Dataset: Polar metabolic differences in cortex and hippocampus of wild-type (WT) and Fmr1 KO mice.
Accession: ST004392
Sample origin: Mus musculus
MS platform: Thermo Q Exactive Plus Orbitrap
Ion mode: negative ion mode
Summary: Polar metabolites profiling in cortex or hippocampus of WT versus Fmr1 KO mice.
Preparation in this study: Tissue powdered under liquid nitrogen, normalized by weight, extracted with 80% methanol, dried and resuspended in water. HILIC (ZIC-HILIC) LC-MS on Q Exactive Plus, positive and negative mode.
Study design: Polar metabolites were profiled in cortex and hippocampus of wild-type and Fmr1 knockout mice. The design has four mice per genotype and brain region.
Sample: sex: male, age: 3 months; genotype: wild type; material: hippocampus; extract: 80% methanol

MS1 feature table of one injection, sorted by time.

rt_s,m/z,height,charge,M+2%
94,498.246,1.4e5,2,-
94,294.651,1.3e5,-,-
94,748.930,1.2e5,-,-
94,104.334,9.6e4,-,-
94,483.728,9.3e4,-,-
94,325.164,9.2e4,-,-
94,470.254,8.0e4,-,-
94,255.100,7.5e4,-,-
94,563.281,1.5e5,-,-
94,441.252,1.2e5,-,-
94,471.262,6.8e4,-,-
94,672.405,6.8e4,-,-
94,427.322,6.8e4,-,-
94,609.324,5.6e4,-,-
94,367.215,3.3e4,-,-
95,255.244,3.3e5,-,-
95,410.237,3.1e5,1,-
95,341.196,3.0e5,-,-
95,906.636,2.9e5,-,-
95,557.300,2.5e5,1,-
95,953.502,2.3e5,-,-
95,397.226,2.3e5,-,-
95,811.912,1.2e5,-,-
95,255.206,5.9e4,-,-
95,480.239,5.7e4,-,-
95,255.263,5.5e4,-,-
95,371.281,4.8e4,-,-
95,347.195,4.0e4,-,-
95,462.739,4.0e4,-,-
96,299.149,3.3e5,-,-
96,279.233,2.2e5,1,-
96,362.237,2.2e5,-,-
96,279.163,1.9e5,-,-
96,625.320,9.4e4,-,-
96,457.748,8.9e4,2,-
96,697.357,7.1e4,-,-
96,401.166,7.0e4,-,-
96,433.332,6.5e4,-,-
96,303.200,3.1e4,-,-
97,103.557,2.8e5,-,-
97,920.994,2.0e5,-,-
97,337.184,1.7e5,1,-
97,267.233,1.4e5,-,-
97,341.270,9.0e4,-,-
97,70.816,7.3e4,-,-
97,261.646,6.9e4,-,-
97,510.292,6.5e4,-,-
97,522.739,6.1e4,-,-
97,327.233,2.6e5,1,-
97,323.169,2.6e5,1,-
97,531.273,2.3e5,1,-
97,525.303,1.3e5,-,-
97,293.143,1.2e5,-,-
97,311.187,1.2e5,-,-
97,311.184,1.1e5,-,-
97,686.421,1.1e5,-,-
97,621.329,1.1e5,-,-
97,388.253,8.0e4,-,-
97,612.989,6.2e4,-,-
97,358.242,5.6e4,-,-
97,250.145,4.5e4,-,-
97,673.408,4.3e4,-,-
97,285.243,4.3e4,-,-
97,481.313,3.6e4,-,-
97,317.284,3.4e4,-,-
98,299.259,3.4e5,1,-
98,904.973,2.9e5,-,-
98,958.516,2.7e5,1,-
98,248.080,2.7e5,-,-
98,522.284,2.4e5,-,-
98,918.233,2.3e5,3,-
98,620.661,2.1e5,1,-
98,229.372,2.0e5,-,-
98,928.974,2.0e5,-,-
98,283.138,2.0e5,-,-
98,229.498,1.9e5,-,-
98,907.640,1.7e5,-,-
98,310.177,1.6e5,-,-
98,229.623,1.3e5,-,-
98,910.475,1.1e5,-,-
98,319.228,1.1e5,-,-
98,679.345,9.4e4,-,-
98,97.149,9.2e4,-,-
98,524.279,6.8e4,-,-
98,296.140,6.2e4,-,-
98,305.248,5.3e4,-,-
98,356.173,5.3e4,-,-
98,355.195,5.0e4,-,-
98,283.418,4.9e4,-,-
98,237.118,4.5e4,-,-
98,555.272,2.0e5,1,-
98,270.252,1.5e5,-,-
98,390.268,1.1e5,-,-
98,311.222,1.0e5,-,-
98,643.289,9.6e4,1,-
98,247.170,7.9e4,-,-
98,275.169,7.3e4,-,-
98,283.229,6.1e4,-,-
98,323.189,6.0e4,-,-
98,258.241,5.8e4,-,-
